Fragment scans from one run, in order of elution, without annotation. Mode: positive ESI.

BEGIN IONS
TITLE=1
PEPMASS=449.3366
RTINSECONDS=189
59.0628 44
307.2411 1
367.2802 20
389.2645 5
449.3361 100
END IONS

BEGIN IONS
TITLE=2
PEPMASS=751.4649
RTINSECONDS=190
163.1114 3
219.1726 6
280.0871 7
406.2863 2
414.2639 4
432.2282 2
442.1949 5
467.2503 5
492.1746 2
516.2698 6
566.2349 4
604.2942 3
604.3215 5
617.4756 7
622.3148 11
631.4857 4
668.1085 2
678.3754 2
689.4861 4
689.5111 7
690.4830 2
691.3066 3
691.4402 5
691.4854 10
691.5131 5
691.5423 2
734.4220 2
751.4602 100
END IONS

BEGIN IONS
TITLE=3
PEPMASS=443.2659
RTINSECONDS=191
309.2097 43
323.2239 100
383.2461 28
383.2867 3
443.2683 47
END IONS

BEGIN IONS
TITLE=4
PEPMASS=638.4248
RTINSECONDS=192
59.0631 12
301.1458 1
339.2776 1
339.2955 1
470.1166 1
525.1780 1
526.1807 3
581.2354 2
581.2619 1
582.2438 11
593.3481 1
603.3465 1
603.5031 1
603.5374 3
621.3046 4
636.3596 1
636.3865 1
638.4283 100
END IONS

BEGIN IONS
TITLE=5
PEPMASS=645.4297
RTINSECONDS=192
177.0915 3
301.0826 5
301.1406 100
361.1890 4
367.2799 14
585.4030 6
645.4267 31
END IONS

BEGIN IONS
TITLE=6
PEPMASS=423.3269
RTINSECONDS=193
59.0615 3
83.0840 1
135.1098 1
149.0311 1
153.0108 1
167.0348 2
170.9955 3
173.0029 2
198.1305 1
251.1523 2
313.2037 1
323.2068 6
323.2278 19
341.1965 20
363.2114 4
382.2110 11
382.2314 7
382.2454 2
382.2664 11
405.2108 1
405.2204 4
405.2742 1
405.3282 1
406.3433 3
406.3707 6
423.3226 100
END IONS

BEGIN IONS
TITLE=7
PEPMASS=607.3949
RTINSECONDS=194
301.1432 55
323.2242 98
329.2435 53
341.2608 5
549.4763 4
607.3948 100
END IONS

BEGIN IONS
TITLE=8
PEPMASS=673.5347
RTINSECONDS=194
329.2423 100
367.2823 15
389.2662 6
613.5043 13
673.5328 86
END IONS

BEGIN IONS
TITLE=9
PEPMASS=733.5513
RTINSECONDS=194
184.0740 8
185.0736 4
219.1794 1
367.2833 2
375.2350 3
389.2150 3
389.2391 3
389.2596 1
389.3455 3
449.2664 3
449.2850 5
599.5031 3
613.4771 1
613.5046 12
673.5231 32
733.5599 100
END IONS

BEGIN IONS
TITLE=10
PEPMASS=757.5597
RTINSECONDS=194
367.2370 4
413.2665 100
697.5110 5
721.4958 8
END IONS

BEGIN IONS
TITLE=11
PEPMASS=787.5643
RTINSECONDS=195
184.0724 25
309.2085 4
383.2361 2
383.2496 2
397.2687 2
397.2900 3
397.3016 10
405.2961 5
443.1663 4
443.2712 19
443.3041 2
503.1973 18
503.2643 2
646.4959 3
653.5071 1
667.4686 3
667.5296 10
705.4282 1
705.4606 5
705.4957 3
727.4567 28
727.4927 9
727.5396 3
727.5681 7
729.4582 2
751.5054 1
769.4893 2
787.5607 100
END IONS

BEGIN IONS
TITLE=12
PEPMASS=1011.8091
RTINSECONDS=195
607.4830 4
667.5245 100
705.4656 3
727.4351 10
727.4549 29
727.5276 6
951.6942 33
951.7302 52
951.7854 14
1011.7964 4
1011.8211 84
END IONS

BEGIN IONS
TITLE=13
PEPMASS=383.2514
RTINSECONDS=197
301.1400 55
323.2239 100
365.3255 5
383.2517 27
END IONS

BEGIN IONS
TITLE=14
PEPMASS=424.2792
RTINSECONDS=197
237.1491 37
266.1533 8
323.2246 100
364.2573 7
383.2436 13
383.2845 6
407.3111 5
424.2805 66
END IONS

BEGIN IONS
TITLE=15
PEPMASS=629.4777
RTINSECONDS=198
282.0580 2
301.1413 8
302.1480 7
351.0992 9
372.1046 8
413.2632 6
569.2419 5
569.3345 2
585.2337 10
627.3927 3
629.4712 100
END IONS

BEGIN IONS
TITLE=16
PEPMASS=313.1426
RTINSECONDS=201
59.0646 3
88.1130 3
91.0556 75
121.0295 6
149.0230 100
184.1010 3
205.0847 32
229.1461 7
239.0709 7
281.2456 6
296.2059 4
296.2299 9
313.1456 53
END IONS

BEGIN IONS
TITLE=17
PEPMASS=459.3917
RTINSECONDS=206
59.0628 34
69.0470 8
88.1132 9
89.1133 3
121.0996 2
149.0305 2
175.0153 2
181.0483 2
181.0832 2
197.0802 2
301.1414 47
316.1837 3
358.2369 2
376.1958 3
376.2451 2
399.2241 2
399.2537 4
399.2850 4
399.3270 4
401.2910 3
401.3393 2
406.3908 3
424.3652 15
441.3006 3
442.2648 3
442.3077 3
442.3283 11
459.3909 100
END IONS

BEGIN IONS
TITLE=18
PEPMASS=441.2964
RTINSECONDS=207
59.0637 2
321.2100 6
323.2273 3
380.9540 6
383.3135 6
383.3217 4
400.2507 4
423.2464 4
423.3250 8
423.3727 3
441.2971 100
END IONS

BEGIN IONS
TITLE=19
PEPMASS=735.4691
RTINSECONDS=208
149.0197 1
163.1132 5
184.0742 8
186.0745 2
219.1733 14
388.1476 8
400.1505 1
444.2162 11
494.1783 8
494.2060 2
550.2221 4
550.2629 11
606.2941 5
606.3230 19
662.3637 1
662.3790 3
662.4081 3
674.1824 1
718.4473 2
718.5098 1
735.4731 100
END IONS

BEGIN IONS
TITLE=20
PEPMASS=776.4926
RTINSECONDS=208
59.0611 1
184.0722 1
591.3872 6
776.5023 100
END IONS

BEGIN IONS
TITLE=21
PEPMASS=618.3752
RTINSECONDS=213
88.1123 14
184.0692 1
199.0944 2
213.1246 1
339.2903 1
431.2669 2
453.3470 2
499.3216 2
531.2659 3
540.9178 2
558.3773 1
558.3940 1
559.3349 3
560.4454 1
583.4225 3
600.4235 3
601.3888 3
618.3784 100
END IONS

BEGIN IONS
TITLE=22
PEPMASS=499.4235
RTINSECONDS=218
59.0630 26
88.1169 1
109.0785 4
244.1017 3
295.1958 4
301.1290 2
373.9677 13
381.2987 7
413.2762 11
439.2623 4
439.3289 1
441.2762 2
463.3009 2
481.2901 4
499.4215 100
END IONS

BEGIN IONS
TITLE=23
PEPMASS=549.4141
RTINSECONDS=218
89.0608 6
124.0799 1
133.0849 8
177.1093 4
199.1280 1
204.9778 3
221.1367 3
271.1096 1
317.1060 6
377.1300 3
406.2396 4
414.7653 1
429.3939 1
489.2509 21
490.2523 1
532.2729 5
532.3090 2
540.9059 31
541.3951 2
549.4136 100
END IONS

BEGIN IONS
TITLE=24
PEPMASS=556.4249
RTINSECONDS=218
59.0634 6
89.0588 4
119.0802 4
133.0621 16
133.0824 4
133.0918 9
166.0858 13
177.0902 100
225.1136 7
283.1739 10
301.1473 8
371.2261 64
371.2431 10
387.3070 5
413.2690 5
414.2797 5
496.1938 26
521.3837 22
539.2407 8
539.2981 14
539.4160 24
539.4294 14
END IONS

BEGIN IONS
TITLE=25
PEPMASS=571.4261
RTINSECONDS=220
59.0647 1
89.0624 2
122.0747 1
133.0905 2
177.1134 3
191.1086 1
199.1224 2
243.1581 2
297.3218 2
413.2666 29
562.9055 10
562.9269 5
571.4282 100
END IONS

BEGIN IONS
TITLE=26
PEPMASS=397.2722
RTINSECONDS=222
59.0644 83
60.0683 11
83.0854 22
88.1133 50
119.0217 26
137.1312 11
137.1477 11
155.0296 29
173.0399 37
173.0504 19
224.1122 21
267.1128 15
285.1711 100
310.3167 8
337.2313 52
337.2458 50
338.3275 17
338.3546 52
352.3606 27
379.3130 37
END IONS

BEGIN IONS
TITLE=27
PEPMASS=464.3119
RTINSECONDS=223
74.0983 38
88.1155 5
181.0251 14
423.3224 28
423.3405 10
447.2844 100
447.3635 4
447.4055 14
464.3152 35
END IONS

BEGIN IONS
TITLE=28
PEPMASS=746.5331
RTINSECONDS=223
124.9970 1
166.0732 1
184.0729 19
356.3406 1
356.3673 1
711.3881 1
728.5275 17
746.5298 100
END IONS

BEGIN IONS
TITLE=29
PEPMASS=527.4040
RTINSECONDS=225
89.0594 2
133.0914 2
177.1100 3
249.0664 4
265.1717 1
301.1303 7
309.1927 3
355.7880 1
381.3517 5
384.2253 4
424.4016 1
467.0516 1
509.4105 2
510.3726 4
518.8931 33
527.4073 100
END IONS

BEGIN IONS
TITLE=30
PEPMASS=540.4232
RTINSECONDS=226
117.0693 34
165.0913 3
191.1057 12
193.1005 6
195.1185 5
209.1150 6
211.0959 3
221.1345 14
235.0988 4
253.1077 15
271.1131 3
271.1277 4
325.1987 7
401.2258 9
499.3101 5
522.4502 6
523.3007 100
523.3787 5
523.4042 21
540.4224 46
END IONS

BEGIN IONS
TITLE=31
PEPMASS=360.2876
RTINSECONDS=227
88.1135 6
93.0726 3
105.0347 21
105.0712 5
119.0864 5
121.0999 5
131.0864 4
133.1011 4
143.0842 4
145.1007 6
149.1321 3
163.0751 100
187.1471 3
214.9523 11
301.1422 45
302.1516 7
311.2285 3
325.2284 3
343.1004 8
343.1558 22
343.2061 5
343.2461 6
343.2657 6
343.3147 4
END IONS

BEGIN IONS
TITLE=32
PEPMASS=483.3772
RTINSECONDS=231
88.1118 5
89.0571 2
102.1308 2
133.0831 4
155.1042 2
170.9910 1
177.1100 4
221.1440 3
243.1503 2
283.1658 1
340.2254 5
348.7319 2
349.2417 3
385.3571 4
423.0999 2
423.3322 2
442.2976 8
442.3323 8
447.2993 2
448.3701 1
448.4060 2
465.4242 1
466.3411 5
466.4394 2
474.8561 13
474.8727 3
474.8837 3
483.3715 100
END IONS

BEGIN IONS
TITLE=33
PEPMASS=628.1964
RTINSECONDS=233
207.0311 6
223.0623 25
266.9980 18
281.0507 19
297.0804 7
341.0170 18
355.0682 82
371.0992 100
389.1140 4
429.0858 12
445.1187 28
593.1584 10
611.1664 7
628.1946 81
END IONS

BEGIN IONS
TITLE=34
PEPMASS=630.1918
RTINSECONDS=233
223.0624 14
224.0610 4
225.0585 6
266.9970 8
267.9981 5
268.9965 12
281.0535 10
282.0467 5
283.0522 8
297.0823 4
298.0869 3
341.0286 4
342.0020 3
343.0152 11
355.0704 27
356.0692 20
357.0646 41
371.1003 35
372.1015 24
373.0967 53
431.0790 7
431.0937 4
445.1113 3
445.1248 7
447.1136 13
595.1522 12
613.1578 7
630.1917 100
END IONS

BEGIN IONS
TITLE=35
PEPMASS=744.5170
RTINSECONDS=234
184.0718 15
354.3372 3
414.2570 2
603.5591 2
726.5087 35
727.3380 2
727.3580 1
744.5186 100
END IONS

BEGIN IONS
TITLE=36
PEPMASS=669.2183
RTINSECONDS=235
59.0623 15
219.1695 2
279.0905 4
279.1055 1
279.1225 1
279.1523 2
279.1940 2
301.1366 2
391.3200 1
413.2544 2
413.2710 4
414.2797 1
415.2656 1
571.4694 2
596.3724 1
606.9084 2
607.0022 1
607.0323 1
609.1380 1
609.2198 2
609.3087 1
650.8989 1
651.4464 1
651.4860 1
652.3112 1
652.3650 5
667.0982 1
669.2198 100
END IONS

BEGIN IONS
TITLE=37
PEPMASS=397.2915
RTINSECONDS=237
59.0635 7
88.1104 2
102.1286 1
119.0279 2
155.0341 19
173.0426 27
256.9552 4
285.1714 22
314.1786 4
323.2456 1
338.3389 7
379.3601 4
397.2958 100
END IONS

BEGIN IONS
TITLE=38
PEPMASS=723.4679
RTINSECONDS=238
184.0717 7
219.1728 100
413.2680 8
540.4915 4
650.3478 3
650.3779 9
706.4371 51
END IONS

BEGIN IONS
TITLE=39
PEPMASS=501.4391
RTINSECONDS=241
59.0618 18
111.0597 6
111.0927 100
466.3910 3
END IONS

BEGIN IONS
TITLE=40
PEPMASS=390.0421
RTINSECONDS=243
101.0570 3
113.1330 5
128.9589 5
129.0621 8
131.0583 5
149.0222 100
150.0315 3
167.0360 43
171.1028 3
243.1806 4
256.2601 9
261.1495 4
279.1590 51
311.2906 10
355.2395 15
355.2910 16
373.2995 10
373.3236 18
END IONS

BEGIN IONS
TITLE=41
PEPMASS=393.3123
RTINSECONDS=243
57.0729 3
71.0878 5
113.1329 4
149.0235 100
150.0267 94
151.0283 59
167.0335 13
168.0371 13
169.0389 11
263.1548 3
280.1626 9
281.1656 12
END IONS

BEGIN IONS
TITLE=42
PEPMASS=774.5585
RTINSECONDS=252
184.0736 11
414.2679 1
756.5463 18
774.5554 100
END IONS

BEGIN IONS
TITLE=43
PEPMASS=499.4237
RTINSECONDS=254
59.0627 14
109.0726 1
221.1285 1
301.1442 1
345.9380 1
357.2680 2
373.9710 6
413.2657 8
439.2860 1
441.2934 1
441.3339 2
482.3617 1
499.4242 100
END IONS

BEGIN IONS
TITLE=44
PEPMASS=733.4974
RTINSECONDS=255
107.0526 4
151.1113 3
163.1107 3
184.0735 47
185.0737 10
219.1750 16
343.1554 5
386.1565 3
386.1776 3
492.2121 100
548.2603 12
548.2830 36
573.4838 3
574.4880 5
592.4880 5
592.5173 6
604.3389 67
660.3903 10
673.4376 7
675.4738 6
675.5066 8
698.4733 5
715.5488 5
716.4645 8
END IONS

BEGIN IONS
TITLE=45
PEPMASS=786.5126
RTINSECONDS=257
59.0626 1
184.0728 20
203.1411 1
219.1765 1
332.1659 4
350.1702 1
387.2787 1
522.3561 1
550.3110 1
568.3399 2
601.5216 3
645.5018 3
661.1208 1
724.2874 2
726.4066 1
727.3995 2
727.4503 2
728.5146 3
744.5344 1
768.4822 1
768.5475 3
769.4959 3
783.9996 1
784.0367 2
784.0822 1
786.5214 100
END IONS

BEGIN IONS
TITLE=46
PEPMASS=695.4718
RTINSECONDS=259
163.1091 2
184.0720 2
203.1444 1
219.1736 48
566.3239 2
580.5362 12
622.3806 2
695.4760 100
END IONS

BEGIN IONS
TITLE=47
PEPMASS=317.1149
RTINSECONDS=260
58.0688 2
59.0623 2
88.1178 1
137.1273 2
154.9323 1
256.9556 3
256.9679 5
258.1414 1
282.2498 5
317.1146 100
END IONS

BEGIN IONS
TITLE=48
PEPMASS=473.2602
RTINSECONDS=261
59.0618 10
102.1255 2
103.1382 2
191.1779 2
413.2666 31
413.2913 6
414.2716 6
438.3612 2
438.3789 2
456.3676 2
473.2621 100
END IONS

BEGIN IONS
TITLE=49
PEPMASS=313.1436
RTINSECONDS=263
91.0546 73
149.0215 100
205.0873 28
239.0702 10
277.2041 4
296.1835 5
313.1481 49
END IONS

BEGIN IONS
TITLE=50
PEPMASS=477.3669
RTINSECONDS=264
59.0627 34
86.0733 2
149.0220 2
436.2950 2
460.2821 1
477.3689 100
END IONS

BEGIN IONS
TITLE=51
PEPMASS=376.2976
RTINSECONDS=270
57.0708 1
83.0869 1
85.1010 2
88.1113 3
97.1009 2
187.1375 1
256.9661 11
267.2657 8
285.2696 2
293.1739 1
293.2005 1
316.0133 2
341.1364 1
341.1983 6
341.2328 3
341.2701 6
341.3045 40
358.3256 2
359.1858 2
359.2041 2
359.2472 7
359.3146 27
359.3508 7
376.2950 100
END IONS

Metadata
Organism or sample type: Homo sapiens
Time: 24 hours
Genotype: TM6SF2 E167K overexpression
Method: positive mode QTOF
Treatment: BSA-oleic acid
Strain: HuH-7_Lok
Medium: delipidated serum DMEM
Dose: 200 uM
Material: cells
Title: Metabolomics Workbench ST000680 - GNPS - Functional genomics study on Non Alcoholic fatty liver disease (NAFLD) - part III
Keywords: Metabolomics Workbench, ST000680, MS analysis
